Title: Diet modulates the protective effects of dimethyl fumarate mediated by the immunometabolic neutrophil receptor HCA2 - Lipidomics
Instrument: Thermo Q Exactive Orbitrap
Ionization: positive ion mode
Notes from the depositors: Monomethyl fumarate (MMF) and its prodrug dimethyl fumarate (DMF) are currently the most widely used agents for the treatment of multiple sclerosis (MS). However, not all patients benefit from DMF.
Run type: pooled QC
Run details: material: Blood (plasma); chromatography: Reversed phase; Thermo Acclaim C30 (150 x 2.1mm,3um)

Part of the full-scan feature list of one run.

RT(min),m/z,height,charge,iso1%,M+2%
15.37,938.5469,2.5e5,1,54,-
15.41,766.6570,9.9e6,1,52,13
15.41,784.6680,8.1e6,1,51,14
15.41,758.6073,4.8e6,1,49,12
15.41,604.6034,4.2e6,1,44,10
15.41,617.5876,1.5e6,1,41,11
15.41,780.5897,1.2e6,1,48,-
15.41,642.5813,9.1e5,1,43,-
15.41,1590.3101,8.4e5,1,109,-
15.41,586.5928,6.7e5,1,38,-
15.41,874.6330,5.5e5,-,-,-
15.41,1593.3203,3.6e5,-,-,-
15.41,602.5881,3.4e5,-,-,-
15.41,1010.6114,3.0e5,1,56,-
15.41,622.6140,2.4e5,1,50,-
15.46,866.6643,4.8e6,1,57,-
15.46,970.7275,2.3e6,1,63,20
15.46,654.6405,8.0e5,1,52,-
15.46,888.6464,7.0e5,1,67,-
15.46,992.7095,3.8e5,1,73,-
15.46,669.6213,3.2e5,1,50,-
15.51,906.2608,3.6e6,1,92,78
15.51,868.6795,2.8e6,1,50,16
15.51,903.6560,2.5e6,1,52,29
15.51,850.6689,2.3e6,1,55,-
15.51,971.6443,9.2e5,1,53,-
15.51,695.5594,5.1e5,1,45,-
15.51,890.6618,4.6e5,-,-,-
15.51,1107.6193,4.1e5,1,70,-
15.51,872.6521,4.0e5,1,58,-
15.51,920.6455,2.7e5,1,49,-
15.51,562.5205,2.6e5,1,31,-
15.51,631.5284,2.5e5,1,43,-
15.56,647.5206,1.2e6,1,42,8
15.56,1039.6316,6.3e5,1,55,-
15.56,657.5440,2.2e5,1,48,-
15.58,642.5665,5.0e5,1,44,-
15.58,900.6863,4.0e5,1,55,-
15.58,864.6860,3.7e5,1,63,-
15.58,828.6738,2.2e5,-,-,-
15.60,685.4375,2.5e5,1,45,-
15.63,935.7331,9.5e5,1,65,23
15.63,711.5556,2.4e5,1,48,-
15.66,1498.9392,7.8e5,1,82,39
15.66,1520.9214,4.6e5,1,69,38
15.66,1515.9671,3.2e5,1,90,43
15.66,618.5805,2.6e5,1,37,-
15.68,750.4093,4.5e5,1,63,56
15.71,688.6234,2.4e6,1,46,11
15.71,666.6413,1.9e6,1,42,11
15.71,808.6236,9.9e5,1,47,-
15.71,917.6734,3.4e5,1,44,-
15.71,830.6052,2.6e5,1,48,-
15.75,842.6650,5.5e6,1,55,15
15.75,827.7031,5.2e6,1,53,15
15.75,789.6864,2.3e6,1,48,14
15.75,849.6850,1.1e6,-,-,-
15.75,972.7450,1.0e6,1,65,19
15.75,593.5997,9.2e5,1,41,8
15.75,784.6244,8.7e5,1,50,-
15.75,864.6469,7.0e5,1,59,-
15.75,615.5816,5.0e5,1,36,-
15.75,811.6676,4.5e5,1,54,-
15.75,946.7292,4.3e5,1,66,-
15.75,992.7646,4.2e5,1,60,-
15.75,648.6301,3.0e5,1,40,-
15.75,756.6162,3.0e5,1,47,-
15.75,630.6202,2.5e5,1,42,-
15.75,932.6358,2.3e5,1,55,-
15.75,1014.7475,2.2e5,1,80,-
15.79,832.6659,1.2e6,1,52,-
15.79,656.5973,9.3e5,1,50,13
15.79,834.6787,5.2e5,-,-,-
15.79,616.6052,3.7e5,1,52,-
15.79,752.6213,3.7e5,-,-,-
15.79,792.6724,3.7e5,1,57,-
15.79,810.6865,3.0e5,-,-,-
15.79,634.6154,2.7e5,1,49,-
15.83,858.6391,2.6e5,1,65,-
15.83,727.4846,2.5e5,1,51,-
15.86,669.5446,2.3e5,1,40,-
15.88,662.6071,2.7e6,1,43,9
15.88,640.6251,2.5e6,1,45,9
15.88,622.6142,4.5e5,1,43,-
15.88,619.6036,3.5e5,1,46,-
15.88,840.6833,2.6e5,1,43,-
15.93,902.7006,8.7e5,1,62,-
15.93,804.6487,7.7e5,1,51,-
15.93,746.6068,7.4e5,1,42,-
15.93,705.5020,3.6e5,1,56,-
15.93,894.6992,3.0e5,1,55,-
15.95,833.7101,2.0e6,1,54,11
15.95,684.6505,1.1e6,1,50,13
15.95,846.7051,9.2e5,1,49,-
15.95,855.6926,6.4e5,1,49,17
15.95,874.6684,6.0e5,1,51,-
15.95,630.5797,5.7e5,1,40,-
15.95,889.6897,5.0e5,1,67,-
15.95,801.6243,4.2e5,1,55,-
15.95,733.5952,4.0e5,1,50,-
15.95,780.6720,3.4e5,-,-,-
15.95,808.6615,3.4e5,-,-,-
15.95,1463.2842,3.2e5,1,76,40
15.95,782.6071,3.1e5,1,51,-
15.95,677.5478,3.1e5,1,46,-
15.95,924.6824,2.6e5,1,40,-
15.95,796.6233,2.4e5,-,-,-
15.95,768.5894,2.1e5,1,40,-
16.01,891.6542,5.6e6,1,54,15
16.01,959.6419,1.8e6,1,57,17
16.01,1095.6177,1.0e6,1,51,21
16.01,1624.3418,5.6e5,1,95,75
16.01,1163.6049,5.2e5,1,52,-
16.01,905.6696,5.1e5,1,47,-
16.01,1041.6451,4.1e5,1,56,26
16.01,973.6569,3.5e5,1,50,-
16.01,1109.6326,3.5e5,1,53,-
16.01,824.1684,3.3e5,-,-,-
16.01,1017.5993,3.2e5,1,45,35
16.01,764.5929,2.9e5,1,40,-
16.01,996.7411,2.7e5,-,-,-
16.01,1085.5870,2.2e5,1,71,60
16.01,976.6301,2.1e5,1,68,-
16.04,1027.6296,1.4e6,1,52,17
16.04,881.6250,6.1e5,1,53,37
16.04,839.6380,5.3e5,1,55,26
16.04,948.7425,5.1e5,1,62,-
16.04,908.6442,4.6e5,1,64,-
16.04,964.7375,4.3e5,1,50,-
16.04,949.6123,3.6e5,1,50,40
16.04,1231.5934,2.9e5,1,60,-
16.04,517.4612,2.9e5,1,36,-
16.04,1177.6201,2.5e5,1,64,-
16.06,827.6703,3.7e5,-,-,-
16.06,846.6761,2.2e5,1,47,-
16.08,830.6628,6.1e5,1,61,-
16.08,830.2672,4.1e5,-,-,-
16.08,831.2657,3.6e5,1,43,33
16.11,829.2665,4.6e5,-,-,-
16.11,898.6658,2.1e5,1,74,-
16.16,854.6010,3.8e5,1,53,-
16.19,915.7045,1.1e6,1,59,-
16.19,669.6177,3.9e5,1,53,-
16.19,890.6935,2.7e5,-,-,-
16.22,810.6365,2.3e6,1,50,13
16.22,876.6819,1.2e6,1,64,-
16.22,619.5259,9.5e5,1,43,-
16.22,737.5687,9.1e5,1,49,-
16.22,832.6194,5.6e5,1,56,-
16.22,888.6467,4.0e5,-,-,-
16.22,875.7125,3.7e5,1,33,-
16.22,600.6069,3.6e5,-,-,-
16.22,429.3719,2.7e5,-,-,-
16.22,910.7540,2.6e5,-,-,-
16.22,1024.6245,2.5e5,-,-,-
16.24,780.6697,6.8e6,1,49,13
16.24,798.6807,5.3e6,1,50,15
16.24,618.6173,2.7e6,1,42,14
16.24,1258.0751,1.7e6,1,71,36
16.24,671.5571,1.4e6,1,41,-
16.24,1310.1016,1.2e6,1,88,48
16.24,784.6200,9.9e5,1,50,-
16.24,732.6135,7.6e5,1,49,-
16.24,650.6457,2.9e5,-,-,-
16.24,806.6011,2.6e5,-,-,-
16.24,802.5691,2.2e5,-,-,-
16.24,643.6030,2.2e5,-,-,-
16.29,697.6059,2.3e6,-,-,-
16.29,830.7054,2.0e6,1,44,18
16.29,1459.2079,1.7e6,1,100,44
16.29,758.6039,1.6e6,1,51,-
16.29,834.6349,1.4e6,1,40,20
16.29,668.6517,1.4e6,1,49,13
16.29,880.6717,9.1e5,1,56,-
16.29,631.5634,7.6e5,1,42,-
16.29,666.6013,7.4e5,1,31,-
16.29,439.3446,7.3e5,-,-,-
16.29,579.5319,5.2e5,1,35,-
16.29,616.6017,5.2e5,1,41,-
16.29,661.5832,4.7e5,-,-,-
16.29,712.6442,4.2e5,-,-,-
16.29,634.6118,3.7e5,-,-,-
16.29,664.4551,3.6e5,-,-,-
16.29,856.6163,3.2e5,1,53,-
16.29,685.5482,3.0e5,-,-,-
16.29,727.6197,2.7e5,-,-,-
16.29,636.6290,2.5e5,-,-,-
16.29,607.3887,2.2e5,-,-,-
16.33,1316.0562,4.3e6,1,97,61
16.33,729.5229,3.3e6,1,41,11
16.33,1284.0894,2.3e6,1,83,31
16.33,684.6087,1.9e6,1,45,14
16.33,698.6012,1.8e6,1,35,12
16.33,850.6672,1.3e6,1,61,-
16.33,1301.2466,1.2e6,-,-,-
16.33,865.4972,1.2e6,1,52,-
16.33,645.5428,1.1e6,1,44,-
16.33,605.5477,9.2e5,1,62,-
16.33,797.5083,8.3e5,1,44,-
16.33,719.4943,7.5e5,1,43,47
16.33,933.4861,7.3e5,1,66,-
16.33,746.5114,7.0e5,1,48,-
16.33,640.5842,6.8e5,1,35,-
16.33,325.0164,6.1e5,2,35,-
16.33,1001.4716,5.1e5,-,-,-
16.33,325.2670,5.0e5,-,-,-
16.33,1300.2892,4.8e5,1,93,-
16.33,947.5016,4.1e5,-,-,-
16.33,743.5376,3.2e5,-,-,-
16.33,855.4698,2.5e5,-,-,-
16.33,923.4568,2.2e5,-,-,-
16.33,930.7728,2.2e5,-,-,-
16.33,699.6329,2.1e5,-,-,-
16.37,411.3454,5.0e6,1,27,-
16.37,878.6975,4.0e6,1,60,13
16.37,776.6508,1.8e6,1,49,15
16.37,827.6990,1.6e6,-,-,-
16.37,786.6336,4.8e5,-,-,-
16.37,900.6795,3.8e5,1,68,-
16.37,661.6107,3.3e5,-,-,-
16.37,879.5136,3.2e5,-,-,-
16.37,661.4447,2.9e5,-,-,-
16.37,1323.9813,2.6e5,1,77,-
16.37,882.6897,2.5e5,-,-,-
16.41,1326.0996,5.2e6,1,87,43
16.41,808.6198,2.0e6,1,52,-
16.41,1216.0644,1.4e6,1,98,28
16.41,576.5345,1.1e6,1,39,-
16.41,1242.0778,8.0e5,1,71,34
16.41,913.6886,5.8e5,1,39,-
16.41,603.5311,5.4e5,-,-,-
16.41,998.7559,4.4e5,1,64,-
16.41,830.6012,3.5e5,-,-,-
16.41,908.7339,3.4e5,-,-,-
16.41,580.6026,3.3e5,-,-,-
16.41,754.6538,2.4e5,-,-,-
16.45,802.6660,6.7e6,1,55,15
16.45,465.3933,1.3e6,1,28,-
16.45,577.5161,9.4e5,1,34,-
16.45,493.4243,8.2e5,1,37,-
16.45,980.2775,7.9e5,-,-,-
16.45,982.2760,7.1e5,1,71,-
16.45,974.7504,3.3e5,-,-,-
16.45,734.6038,2.7e5,1,48,-
16.45,798.6374,2.5e5,-,-,-
16.49,1309.1598,9.5e6,1,91,41
16.49,648.6294,8.5e6,1,45,12
16.49,682.5972,7.8e6,1,47,-
16.49,612.6078,2.0e6,1,48,11
16.49,824.6468,8.2e5,1,51,-
16.49,686.5842,7.5e5,1,43,-
16.49,836.6524,7.2e5,-,-,-
16.49,1022.7575,5.6e5,1,58,-
16.49,264.2682,3.1e5,-,-,-
16.54,687.5529,1.1e7,1,43,12
16.54,760.6212,3.0e6,1,52,13
16.54,1335.1753,2.6e6,1,94,46
16.54,1318.2333,2.2e6,1,96,42
16.54,495.4407,1.9e6,1,30,6
16.54,521.4567,1.6e6,1,33,-
16.54,841.7171,1.5e6,1,50,16
16.54,703.5272,1.1e6,1,47,13
16.54,619.6023,9.5e5,1,54,-
16.54,782.6038,7.7e5,1,59,-
16.54,810.6818,5.5e5,-,-,-
16.54,383.3151,4.4e5,-,-,-
16.54,1397.1701,3.3e5,-,-,-
16.54,940.5608,3.1e5,-,-,-
16.54,863.7009,3.0e5,1,57,-
16.54,1225.1388,2.4e5,-,-,-
16.54,600.6068,2.3e5,-,-,-
16.54,707.6779,2.2e5,1,50,-
16.58,749.5480,3.3e6,1,54,15
16.58,744.5925,1.3e6,1,66,-
16.58,727.5661,1.3e6,1,63,22
16.58,856.6762,1.3e6,1,65,18
16.58,803.7007,9.1e5,1,60,-
16.58,804.5860,5.4e5,1,73,-
16.58,872.5730,2.4e5,1,50,-
16.61,1352.1178,4.8e5,1,93,41
16.61,825.6867,2.3e5,-,-,-
16.64,713.5688,1.1e7,1,49,13
16.64,852.6835,5.1e6,1,54,-
16.64,654.6395,2.8e6,1,43,-
16.64,676.6211,2.6e6,1,50,11
16.64,519.4405,1.7e6,1,39,-
16.64,729.5432,1.1e6,1,46,-
16.64,491.4092,9.9e5,-,-,-
16.64,1362.1956,7.2e5,1,45,-
16.64,1292.2185,4.7e5,-,-,-
16.64,1379.1365,3.3e5,-,-,-
16.64,1001.7777,2.8e5,-,-,-
16.69,604.6022,8.2e6,1,44,8
16.69,708.6136,8.1e6,1,50,13
16.69,622.6129,4.1e6,1,46,9
16.69,854.6970,2.6e6,1,46,-
16.69,870.6938,2.0e6,1,47,-
16.69,810.6383,1.9e6,1,54,29
16.69,937.7458,1.2e6,1,58,21
16.69,586.5916,1.1e6,-,-,-
16.69,874.6662,9.7e5,1,65,-
16.69,911.7287,8.3e5,-,-,-
16.69,636.6279,4.8e5,-,-,-
16.69,784.6208,4.2e5,-,-,-
16.69,669.6185,3.9e5,-,-,-
16.69,832.6191,3.6e5,1,52,-
16.69,920.7015,3.5e5,1,59,-
16.69,892.6728,2.7e5,-,-,-
16.69,758.6268,2.5e5,-,-,-
16.69,772.6579,2.4e5,-,-,-
16.69,832.5811,2.3e5,1,56,-
16.74,905.6691,1.2e7,1,53,15
16.74,1652.3732,3.9e6,1,105,62
16.74,973.6569,3.4e6,1,62,20
16.74,877.7272,2.9e6,-,-,-
16.74,1460.2907,2.4e6,-,-,-
16.74,1041.6447,2.4e6,1,58,16
16.74,1109.6324,1.6e6,1,49,24
16.74,818.6634,1.5e6,1,56,-
16.74,1630.3906,1.3e6,1,110,63
16.74,895.6401,1.1e6,1,61,40
16.74,838.1828,1.1e6,1,23,-
16.74,853.6535,1.0e6,1,59,27
16.74,1732.4126,9.7e5,1,109,67
16.74,922.6590,8.9e5,1,56,-
16.74,919.6868,8.7e5,-,-,-
16.74,1024.7719,8.2e5,1,71,25
16.74,1177.6197,7.8e5,1,75,18
16.74,1245.0281,6.7e5,2,165,-
16.74,1055.6597,6.6e5,1,53,-
16.74,778.6073,6.4e5,1,62,-
16.74,987.6741,6.1e5,1,64,-
16.74,906.1715,6.1e5,-,-,-
16.74,963.6284,6.0e5,1,70,50
16.74,1279.0243,5.7e5,2,166,-
16.74,1123.6495,5.2e5,1,62,-
16.74,1720.3610,4.4e5,1,113,-
16.74,872.1768,4.1e5,-,-,-
16.74,1381.5035,3.8e5,-,-,-
16.74,1099.6036,3.7e5,1,69,38
16.74,990.6468,3.2e5,1,85,-
16.74,840.6437,3.0e5,-,-,-
16.74,939.6610,2.9e5,2,136,-
16.74,974.1574,2.9e5,-,-,-
16.74,1058.6327,2.8e5,-,-,-
16.74,597.4882,2.7e5,-,-,-
16.74,893.6779,2.7e5,-,-,-
16.74,1347.0128,2.5e5,2,177,-
16.74,1259.6226,2.1e5,1,58,-
16.79,912.7676,1.6e6,1,60,-
16.79,629.5479,1.2e6,1,39,-
16.79,866.6599,5.1e5,1,65,-
16.79,1031.6151,5.1e5,1,52,54
16.79,1245.6058,4.2e5,1,76,-
16.79,624.5922,3.1e5,-,-,-
16.79,1313.0164,3.0e5,2,177,-
16.79,1191.6354,3.0e5,1,81,-
16.79,1008.1559,2.5e5,-,-,-
16.83,828.6836,3.3e6,1,50,16
16.83,844.6783,2.6e6,1,50,16
16.83,998.7571,9.6e5,1,59,-
16.83,904.7148,3.9e5,1,49,-
16.83,1167.5930,2.4e5,1,100,63
16.86,917.7204,6.0e6,1,64,-
16.86,1649.3738,1.8e6,1,112,60
16.86,878.7325,1.4e6,1,35,-
16.86,933.6942,5.4e5,1,63,-
16.86,954.7857,3.8e5,1,75,29
16.86,1730.4138,3.0e5,-,-,-
16.90,794.6882,1.1e7,1,57,15
16.90,812.6995,9.1e6,1,51,15
16.90,632.6347,5.7e6,1,47,9
16.90,891.7069,9.1e5,1,64,-
16.90,786.6387,8.8e5,1,56,-
16.90,614.6242,7.9e5,1,48,-
16.90,1646.3724,7.2e5,1,108,-
16.90,902.6660,6.5e5,-,-,-
16.90,1038.6427,3.2e5,1,59,-
16.90,808.6219,2.1e5,1,69,-
16.94,865.6897,5.8e5,1,58,-
16.98,920.3137,9.1e6,1,87,81
16.98,650.6462,1.9e6,1,44,13
16.98,670.6112,1.8e6,1,37,-
16.98,630.6200,8.1e5,1,49,-
16.98,648.6308,4.4e5,-,-,-
17.00,672.6284,2.4e6,1,48,11
17.00,675.5552,2.2e6,1,44,12
17.00,739.5868,1.5e6,1,49,13
17.00,734.6314,1.2e6,1,48,13
17.00,916.6770,3.4e5,1,60,-
17.04,894.6967,3.5e6,1,60,23
17.07,789.6025,3.4e6,1,54,14
17.07,784.6480,2.8e6,1,56,14
17.07,765.6032,1.3e6,1,52,20
17.07,760.6477,1.1e6,1,50,15
17.07,1000.7772,1.0e6,1,70,28
17.07,841.7212,4.3e5,-,-,-
17.10,805.5786,5.1e5,-,-,-
17.10,701.5725,3.2e5,1,48,21
17.10,696.6168,2.1e5,1,47,-
